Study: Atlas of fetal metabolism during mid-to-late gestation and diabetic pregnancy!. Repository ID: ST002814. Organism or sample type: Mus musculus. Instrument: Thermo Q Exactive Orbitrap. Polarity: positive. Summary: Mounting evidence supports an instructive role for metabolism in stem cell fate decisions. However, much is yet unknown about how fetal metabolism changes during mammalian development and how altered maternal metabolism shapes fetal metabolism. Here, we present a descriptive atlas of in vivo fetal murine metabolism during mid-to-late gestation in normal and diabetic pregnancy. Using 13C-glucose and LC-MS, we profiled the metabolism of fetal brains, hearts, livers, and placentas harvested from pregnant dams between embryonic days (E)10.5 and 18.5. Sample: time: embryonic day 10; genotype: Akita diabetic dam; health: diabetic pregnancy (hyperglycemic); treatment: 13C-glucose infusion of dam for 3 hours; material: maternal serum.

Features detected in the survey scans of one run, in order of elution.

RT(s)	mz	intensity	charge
256	159.0622	1.4e5	-
256	258.0800	1.2e5	-
256	298.1657	1.0e5	1
256	252.1239	1.0e5	1
256	212.1264	9.4e4	-
256	281.1391	8.4e4	-
256	101.0599	6.1e4	-
256	144.0788	3.9e4	-
256	137.0980	3.9e4	-
256	269.0731	3.0e4	-
256	257.0837	2.9e4	-
256	171.1371	2.9e4	-
259	162.0756	2.5e5	1
259	254.1395	1.6e5	1
259	175.0707	7.6e4	-
259	299.1621	6.9e4	-
259	302.1237	2.7e4	-
259	255.1335	2.3e4	-
259	251.1273	2.0e4	-
259	344.1056	1.8e4	-
259	322.1554	1.7e4	-
259	111.0553	1.7e4	-
262	268.1743	2.1e5	-
262	144.0949	6.7e4	-
262	412.2328	6.3e4	-
262	132.1102	5.8e4	-
262	368.2068	5.3e4	-
262	212.1112	5.3e4	-
262	237.1131	5.2e4	-
262	253.1431	5.0e4	-
262	164.0370	4.5e4	-
262	372.1472	4.4e4	-
262	208.0982	4.3e4	-
262	210.1137	4.3e4	-
262	330.0583	3.6e4	-
262	227.1381	3.3e4	-
262	350.1430	3.1e4	-
262	148.0599	2.7e4	-
262	129.1021	2.6e4	-
262	297.1796	2.5e4	-
262	244.1171	2.0e4	-
262	137.0622	1.8e4	-
262	247.0915	1.6e4	-
262	259.0779	1.6e4	-
262	251.0533	1.3e4	-
265	137.0454	2.3e5	-
265	262.1638	1.5e5	1
265	118.0498	1.3e5	-
265	204.0427	1.2e5	-
265	132.0915	5.7e4	-
265	148.0962	5.5e4	-
265	210.0785	4.8e4	-
265	144.1130	4.4e4	-
265	194.0475	4.3e4	-
265	178.0855	3.3e4	-
265	144.0899	2.8e4	-
265	76.0397	2.2e4	-
265	332.1453	2.0e4	-
265	144.0869	2.0e4	-
265	271.1388	1.9e4	-
268	132.0842	3.9e5	1
268	343.1881	3.4e5	1
268	132.1172	3.1e5	1
268	132.1409	2.9e5	-
268	132.1057	1.6e5	-
268	193.0941	1.6e5	-
268	197.1126	1.3e5	-
268	132.0950	9.2e4	-
268	85.0277	6.7e4	-
268	232.1282	6.5e4	-
268	132.0936	6.1e4	-
268	145.0988	5.0e4	-
268	258.1075	4.3e4	-
268	263.1954	3.7e4	-
268	178.0816	3.2e4	-
268	184.0574	2.8e4	-
268	293.1694	2.8e4	-
268	326.1799	2.6e4	-
268	240.1080	2.4e4	-
268	325.1419	2.4e4	-
272	204.1515	3.4e5	-
272	217.0675	3.2e5	1
272	342.3100	2.0e5	1
272	370.2321	2.0e5	1
272	117.1386	1.9e5	-
272	250.0499	1.8e5	-
272	221.0912	9.9e4	-
272	413.3720	8.9e4	-
272	268.1395	8.8e4	-
272	144.1073	8.2e4	-
272	168.0762	7.5e4	-
272	176.0653	6.1e4	-
272	514.3099	5.5e4	-
272	200.1753	4.8e4	-
272	618.3889	4.8e4	-
272	204.1465	4.3e4	-
272	258.0937	3.1e4	-
272	306.1646	2.5e4	-
272	444.2677	2.4e4	-
272	159.0272	2.3e4	-
